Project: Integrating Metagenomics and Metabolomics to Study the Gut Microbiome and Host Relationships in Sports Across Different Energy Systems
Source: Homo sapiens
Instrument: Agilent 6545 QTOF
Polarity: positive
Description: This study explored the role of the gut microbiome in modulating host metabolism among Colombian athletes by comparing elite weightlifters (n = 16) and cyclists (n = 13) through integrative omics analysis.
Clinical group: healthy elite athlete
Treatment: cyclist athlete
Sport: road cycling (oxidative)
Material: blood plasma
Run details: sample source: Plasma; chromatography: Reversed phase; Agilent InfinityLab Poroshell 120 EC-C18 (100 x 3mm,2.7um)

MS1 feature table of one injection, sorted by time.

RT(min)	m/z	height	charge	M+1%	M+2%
0.23	99.958	1.5e3	-	-	-
0.31	206.917	1.5e3	-	-	-
0.39	101.941	1.2e3	-	-	-
0.54	88.990	3.1e3	-	-	-
0.54	60.995	2.3e3	-	-	-
0.56	110.071	6.7e3	-	-	-
0.59	96.941	2.1e3	-	-	-
0.61	175.119	2.8e3	-	-	-
0.62	258.111	2.6e3	-	-	-
0.62	138.055	2.4e3	-	-	-
0.64	974.155	6.4e3	1	77	-
0.64	660.082	6.3e3	-	-	-
0.64	130.050	3.5e3	-	-	-
0.64	698.031	3.5e3	-	-	-
0.64	158.997	3.0e3	-	-	-
0.64	98.096	2.6e3	-	-	-
0.65	134.045	5.7e3	-	-	-
0.65	990.123	5.3e3	-	-	-
0.65	901.237	5.1e3	1	27	-
0.65	145.050	4.3e3	-	-	-
0.65	133.091	3.9e3	-	-	-
0.65	511.107	3.0e3	-	-	-
0.65	141.041	2.9e3	-	-	-
0.65	107.049	2.8e3	-	-	-
0.65	928.196	2.7e3	-	-	-
0.65	126.029	2.4e3	-	-	-
0.65	349.017	2.3e3	-	-	-
0.65	70.066	1.7e3	-	-	-
0.65	137.045	1.7e3	-	-	-
0.65	636.104	1.6e3	-	-	-
0.67	98.975	6.6e3	-	-	-
0.67	188.079	6.4e3	-	-	-
0.67	991.120	6.2e3	1	42	-
0.67	88.039	5.8e3	-	-	-
0.67	142.050	4.7e3	-	-	-
0.67	227.034	3.1e3	-	-	-
0.67	627.130	3.0e3	1	35	-
0.67	128.002	2.7e3	-	-	-
0.67	609.148	2.7e3	-	-	-
0.67	335.038	2.6e3	-	-	-
0.67	607.161	2.6e3	1	42	-
0.67	133.100	2.2e3	-	-	-
0.67	165.033	2.1e3	-	-	-
0.67	115.080	1.6e3	-	-	-
0.67	857.219	1.6e3	-	-	-
0.67	100.039	1.6e3	-	-	-
0.67	124.008	1.6e3	-	-	-
0.67	285.040	1.6e3	-	-	-
0.67	60.045	1.5e3	-	-	-
0.67	983.103	1.3e3	-	-	-
0.67	264.988	1.2e3	-	-	-
0.67	641.106	1.2e3	-	-	-
0.67	295.149	1.2e3	-	-	-
0.69	647.095	5.9e3	-	-	-
0.69	119.049	4.2e3	-	-	-
0.69	181.065	3.9e3	-	-	-
0.69	109.991	3.2e3	-	-	-
0.69	129.066	3.1e3	-	-	-
0.69	271.024	3.1e3	-	-	-
0.69	195.044	2.8e3	-	-	-
0.69	1021.050	2.1e3	-	-	-
0.69	665.076	2.1e3	-	-	-
0.69	966.143	1.6e3	-	-	-
0.69	111.055	1.5e3	-	-	-
0.69	1089.091	1.5e3	-	-	-
0.69	721.104	1.4e3	-	-	-
0.69	182.012	1.3e3	-	-	-
0.69	680.046	1.2e3	-	-	-
0.69	142.018	1.2e3	-	-	-
0.69	98.995	1.1e3	-	-	-
0.69	123.092	1.1e3	-	-	-
0.70	713.995	4.9e3	1	33	-
0.70	699.029	4.5e3	1	30	-
0.70	189.087	4.3e3	-	-	-
0.70	140.002	3.8e3	-	-	-
0.70	207.044	3.5e3	-	-	-
0.70	674.052	2.5e3	1	38	-
0.70	146.045	2.3e3	-	-	-
0.70	158.013	2.2e3	-	-	-
0.70	143.997	1.9e3	-	-	-
0.70	1044.032	1.9e3	1	39	-
0.70	632.057	1.8e3	-	-	-
0.70	231.056	1.7e3	-	-	-
0.70	98.084	1.7e3	-	-	-
0.70	437.942	1.6e3	-	-	-
0.70	81.997	1.6e3	-	-	-
0.70	158.045	1.5e3	-	-	-
0.70	199.076	1.3e3	-	-	-
0.70	197.024	1.2e3	-	-	-
0.70	486.011	1.1e3	-	-	-
0.72	125.986	4.8e3	-	-	-
0.72	305.998	4.0e3	2	25	-
0.72	183.044	3.4e3	-	-	-
0.72	97.076	3.3e3	-	-	-
0.72	111.092	2.5e3	-	-	-
0.72	315.966	2.0e3	-	-	-
0.72	351.018	1.8e3	-	-	-
0.72	424.983	1.8e3	-	-	-
0.72	685.044	1.8e3	-	-	-
0.72	154.017	1.6e3	-	-	-
0.72	162.089	1.4e3	-	-	-
0.72	139.018	1.3e3	-	-	-
0.72	179.049	1.3e3	-	-	-
0.72	1051.142	1.2e3	-	-	-
0.72	126.022	1.2e3	-	-	-
0.72	171.992	1.2e3	-	-	-
0.72	113.986	1.1e3	-	-	-
0.72	691.009	1.1e3	-	-	-
0.74	339.966	5.1e3	-	-	-
0.74	515.036	3.2e3	-	-	-
0.74	143.082	1.8e3	-	-	-
0.74	648.095	1.7e3	-	-	-
0.74	102.083	1.6e3	-	-	-
0.74	99.092	1.6e3	-	-	-
0.74	670.002	1.5e3	-	-	-
0.74	1022.054	1.5e3	1	42	-
0.74	171.022	1.5e3	-	-	-
0.74	174.008	1.4e3	-	-	-
0.75	98.984	5.2e3	-	-	-
0.75	112.099	3.9e3	-	-	-
0.75	203.103	2.6e3	-	-	-
0.75	384.964	1.5e3	-	-	-
0.75	251.033	1.5e3	-	-	-
0.75	774.024	1.4e3	-	-	-
0.77	429.018	2.6e3	-	-	-
0.77	284.081	1.9e3	-	-	-
0.77	198.008	1.5e3	-	-	-
0.77	534.010	1.4e3	-	-	-
0.77	130.073	1.3e3	-	-	-
0.79	133.008	6.8e3	-	-	-
0.79	114.997	6.4e3	-	-	-
0.79	429.998	4.9e3	-	-	-
0.79	145.050	4.5e3	-	-	-
0.79	473.988	4.5e3	1	19	-
0.79	523.072	4.3e3	-	-	-
0.79	142.086	3.4e3	-	-	-
0.79	243.006	3.2e3	-	-	-
0.79	564.019	2.5e3	-	-	-
0.79	141.066	2.5e3	-	-	-
0.79	466.967	2.3e3	-	-	-
0.79	561.019	2.3e3	-	-	-
0.79	321.014	2.3e3	-	-	-
0.79	154.941	2.1e3	-	-	-
0.79	126.052	1.8e3	-	-	-
0.79	262.129	1.4e3	-	-	-
0.79	344.014	1.4e3	-	-	-
0.79	115.979	1.1e3	-	-	-
0.79	114.970	1.0e3	-	-	-
0.80	185.000	5.5e3	-	-	-
0.80	347.016	4.8e3	1	21	-
0.80	113.035	4.7e3	-	-	-
0.80	167.997	4.1e3	-	-	-
0.80	124.991	3.8e3	-	-	-
0.80	121.991	3.5e3	-	-	-
0.80	241.155	3.2e3	-	-	-
0.80	258.030	2.4e3	-	-	-
0.80	97.991	2.4e3	-	-	-
0.80	142.991	2.2e3	-	-	-
0.80	459.024	2.1e3	-	-	-
0.80	386.008	1.8e3	-	-	-
0.80	522.518	1.4e3	2	75	-
0.80	155.997	1.4e3	-	-	-
0.80	112.922	1.2e3	-	-	-
0.82	103.055	6.2e3	-	-	-
0.82	137.060	4.6e3	-	-	-
0.82	108.081	2.7e3	-	-	-
0.82	100.076	1.9e3	-	-	-
0.82	324.973	1.5e3	-	-	-
0.82	132.994	1.4e3	-	-	-
0.82	352.014	1.1e3	-	-	-
0.84	107.049	6.8e3	-	-	-
0.84	385.972	6.0e3	-	-	-
0.84	109.065	5.6e3	-	-	-
0.84	120.936	3.0e3	-	-	-
0.84	84.960	2.2e3	-	-	-
0.84	515.538	1.4e3	-	-	-
0.84	376.976	1.2e3	-	-	-
0.85	368.992	4.4e3	1	19	-
0.85	203.973	3.5e3	-	-	-
0.85	172.029	1.4e3	-	-	-
0.85	119.090	1.3e3	-	-	-
0.85	199.017	1.1e3	-	-	-
0.87	157.006	2.0e3	-	-	-
0.87	174.900	1.6e3	-	-	-
0.87	90.903	1.4e3	-	-	-
0.87	113.107	1.3e3	-	-	-
0.87	236.095	1.2e3	-	-	-
0.87	158.962	1.1e3	-	-	-
0.89	154.050	3.4e3	-	-	-
0.89	188.916	1.3e3	-	-	-
0.90	136.039	4.9e3	-	-	-
0.90	276.144	2.7e3	-	-	-
0.90	130.933	2.0e3	-	-	-
0.90	110.060	1.6e3	-	-	-
0.90	146.906	1.6e3	-	-	-
0.90	358.004	1.3e3	-	-	-
0.90	257.112	1.1e3	-	-	-
0.92	108.045	3.5e3	-	-	-
0.92	515.043	2.0e3	-	-	-
0.92	500.087	1.6e3	-	-	-
0.92	186.922	1.5e3	-	-	-
0.92	341.982	1.5e3	-	-	-
0.92	403.985	1.1e3	-	-	-
0.94	300.007	3.6e3	-	-	-
0.94	71.952	3.4e3	-	-	-
0.94	153.022	2.9e3	-	-	-
0.94	188.059	2.6e3	-	-	-
0.94	170.049	2.3e3	-	-	-
0.94	268.015	1.3e3	-	-	-
0.95	301.144	7.1e3	-	-	-
0.95	216.055	5.5e3	-	-	-
0.95	86.096	2.7e3	-	-	-
0.95	142.086	2.3e3	-	-	-
0.95	477.103	2.0e3	-	-	-
0.95	190.944	1.5e3	-	-	-
0.95	516.055	1.1e3	-	-	-
0.95	192.888	1.1e3	-	-	-
0.98	132.088	5.4e3	-	-	-
0.98	293.146	3.0e3	-	-	-
0.98	159.065	1.8e3	-	-	-
0.98	144.102	1.5e3	-	-	-
1.00	424.982	1.5e3	-	-	-
1.02	158.928	3.2e3	-	-	-
1.02	85.028	2.5e3	-	-	-
1.02	161.078	1.2e3	-	-	-
1.03	414.997	2.9e3	-	-	-
1.05	214.918	5.2e3	-	-	-
1.05	177.087	1.6e3	-	-	-
1.05	204.889	1.0e3	-	-	-
1.07	294.117	1.1e3	-	-	-
1.08	272.959	1.3e3	-	-	-
1.13	102.925	3.1e3	-	-	-
1.13	959.965	2.3e3	-	-	-
1.15	102.091	2.1e3	-	-	-
1.15	79.006	1.2e3	-	-	-
1.15	58.998	1.2e3	-	-	-
1.17	151.062	2.6e3	-	-	-
1.17	294.154	1.4e3	-	-	-
1.17	110.035	1.2e3	-	-	-
1.22	121.076	1.8e3	-	-	-
1.22	135.092	1.8e3	-	-	-
1.22	229.998	1.2e3	-	-	-
1.23	136.922	1.6e3	-	-	-
1.23	163.087	1.5e3	-	-	-
1.23	99.958	1.5e3	-	-	-
1.23	199.108	1.3e3	-	-	-
1.23	181.098	1.1e3	-	-	-
1.28	230.890	1.2e3	-	-	-
1.30	367.150	1.3e3	-	-	-
1.31	67.998	1.4e3	-	-	-
1.33	146.060	4.9e3	-	-	-
1.33	209.093	4.6e3	-	-	-
1.33	136.076	3.0e3	-	-	-
1.33	118.098	1.3e3	-	-	-
1.35	120.044	3.0e3	-	-	-
1.35	192.066	2.4e3	-	-	-
1.35	174.055	1.4e3	-	-	-
1.36	160.096	3.0e3	-	-	-
1.36	112.051	1.8e3	-	-	-
1.36	117.057	1.3e3	-	-	-
1.38	118.065	6.8e3	-	-	-
1.38	131.049	5.4e3	-	-	-
1.38	105.070	3.7e3	-	-	-
1.38	79.054	2.6e3	-	-	-
1.38	204.034	2.3e3	-	-	-
1.38	104.070	1.8e3	-	-	-
1.38	104.078	1.3e3	-	-	-
1.38	111.092	1.3e3	-	-	-
1.38	95.060	1.2e3	-	-	-
1.40	102.047	5.6e3	-	-	-
1.40	121.095	4.8e3	-	-	-
1.40	121.105	4.3e3	-	-	-
1.40	149.060	1.9e3	-	-	-
1.46	102.947	1.4e3	-	-	-
1.46	114.066	1.3e3	-	-	-
1.51	165.055	1.4e3	-	-	-
1.55	117.935	2.3e3	-	-	-
1.56	98.961	3.0e3	-	-	-
1.63	119.089	1.2e3	-	-	-
1.66	58.998	1.2e3	-	-	-
1.69	181.072	1.7e3	-	-	-
1.69	138.066	1.3e3	-	-	-
1.69	692.018	1.2e3	-	-	-
1.71	70.942	2.4e3	-	-	-
1.71	290.160	1.5e3	-	-	-
1.71	130.050	1.2e3	-	-	-
1.73	160.074	4.7e3	-	-	-
1.73	316.083	2.8e3	1	30	-
1.73	295.103	1.2e3	-	-	-
1.73	137.964	1.0e3	-	-	-
1.74	87.924	1.8e3	-	-	-
1.74	84.937	1.4e3	-	-	-
1.78	384.114	1.6e3	-	-	-
1.78	100.948	1.2e3	-	-	-
1.79	88.932	6.6e3	-	-	-
1.79	180.088	2.8e3	-	-	-
1.79	99.092	1.3e3	-	-	-
1.79	252.072	1.1e3	-	-	-
1.86	232.155	2.9e3	-	-	-
1.86	229.998	1.2e3	-	-	-
1.88	222.113	1.7e3	1	18	-
1.89	381.297	1.6e3	-	-	-
1.89	96.937	1.2e3	-	-	-
1.94	75.974	1.1e3	-	-	-
1.96	85.945	2.8e3	-	-	-
1.96	72.946	2.4e3	-	-	-
1.96	73.938	1.3e3	-	-	-
1.97	224.128	5.2e3	-	-	-
1.97	98.061	1.6e3	-	-	-
2.06	106.942	2.8e3	-	-	-
2.07	90.957	1.1e3	-	-	-
2.09	71.930	4.7e3	-	-	-
2.12	73.945	6.2e3	-	-	-
2.12	105.935	5.7e3	-	-	-
2.16	195.113	2.2e3	-	-	-
2.16	170.914	1.3e3	-	-	-
2.17	132.078	1.3e3	-	-	-
2.19	194.118	4.4e3	1	17	-
2.19	293.115	1.7e3	-	-	-
2.19	86.060	1.7e3	-	-	-
2.19	88.952	1.3e3	-	-	-
2.22	116.973	1.4e3	-	-	-
2.24	98.951	1.1e3	-	-	-
2.26	79.006	1.3e3	-	-	-
2.30	77.941	1.4e3	-	-	-
2.30	959.965	1.3e3	-	-	-
2.32	113.964	2.8e3	-	-	-
2.35	101.940	1.1e3	-	-	-
2.37	55.935	3.3e3	-	-	-
2.37	89.940	2.8e3	-	-	-
2.37	97.076	1.1e3	-	-	-
2.37	114.092	1.1e3	-	-	-
2.39	222.113	1.7e3	-	-	-
2.40	170.914	1.3e3	-	-	-
2.45	189.087	6.0e3	-	-	-
2.45	127.054	4.6e3	-	-	-
2.45	550.100	3.8e3	1	33	-
2.45	463.105	3.0e3	-	-	-
2.45	140.050	2.2e3	-	-	-
2.45	128.049	2.0e3	-	-	-
2.45	145.097	2.0e3	-	-	-
2.45	145.107	1.8e3	-	-	-
2.45	128.061	1.6e3	-	-	-
2.45	158.084	1.6e3	-	-	-
2.45	227.080	1.4e3	-	-	-
2.45	116.070	1.2e3	-	-	-
2.47	189.100	4.6e3	-	-	-
2.47	103.054	4.6e3	-	-	-
2.47	116.049	4.2e3	-	-	-
2.47	105.070	3.7e3	-	-	-
2.47	77.039	3.4e3	-	-	-
2.47	141.057	2.4e3	-	-	-
2.47	147.086	2.0e3	-	-	-
2.47	157.076	2.0e3	-	-	-
2.47	409.187	1.9e3	-	-	-
2.47	754.189	1.2e3	-	-	-
2.54	118.943	1.8e3	-	-	-
2.55	72.961	1.2e3	-	-	-
2.57	138.964	1.1e3	-	-	-
2.59	97.953	1.4e3	-	-	-
2.59	959.964	1.4e3	-	-	-
2.60	485.359	1.7e3	-	-	-
2.60	91.955	1.2e3	-	-	-
2.62	93.984	1.9e3	-	-	-
2.65	149.060	1.4e3	-	-	-
2.67	99.958	1.8e3	-	-	-
2.72	100.957	1.4e3	-	-	-
2.77	72.946	2.8e3	-	-	-
2.77	225.132	1.9e3	-	-	-
2.77	173.039	1.7e3	-	-	-
2.77	132.078	1.1e3	-	-	-
2.78	102.091	2.8e3	-	-	-
2.78	122.054	1.9e3	-	-	-
2.80	302.197	1.6e3	-	-	-
2.83	156.974	1.5e3	-	-	-
2.85	244.154	1.7e3	-	-	-
2.88	73.938	1.4e3	-	-	-
2.90	132.044	1.5e3	-	-	-
2.92	84.938	1.3e3	-	-	-
2.93	117.935	1.6e3	-	-	-
2.95	142.065	2.0e3	-	-	-
2.95	115.055	1.6e3	-	-	-
2.95	117.057	1.4e3	-	-	-
2.96	144.081	6.9e3	-	-	-
2.96	118.065	6.7e3	-	-	-
2.96	247.144	4.0e3	-	-	-
2.96	143.073	3.5e3	-	-	-
2.96	170.060	2.0e3	-	-	-
2.96	117.070	1.2e3	-	-	-
2.98	118.107	1.2e3	-	-	-
3.00	77.941	1.3e3	-	-	-
3.01	243.006	1.8e3	-	-	-
3.03	120.081	2.0e3	-	-	-
3.08	106.992	2.7e3	-	-	-
3.08	149.060	1.1e3	-	-	-
3.11	246.170	3.7e3	-	-	-
3.15	67.998	1.5e3	-	-	-
3.16	158.986	1.3e3	-	-	-
3.16	173.039	1.1e3	-	-	-
3.18	128.951	1.3e3	-	-	-
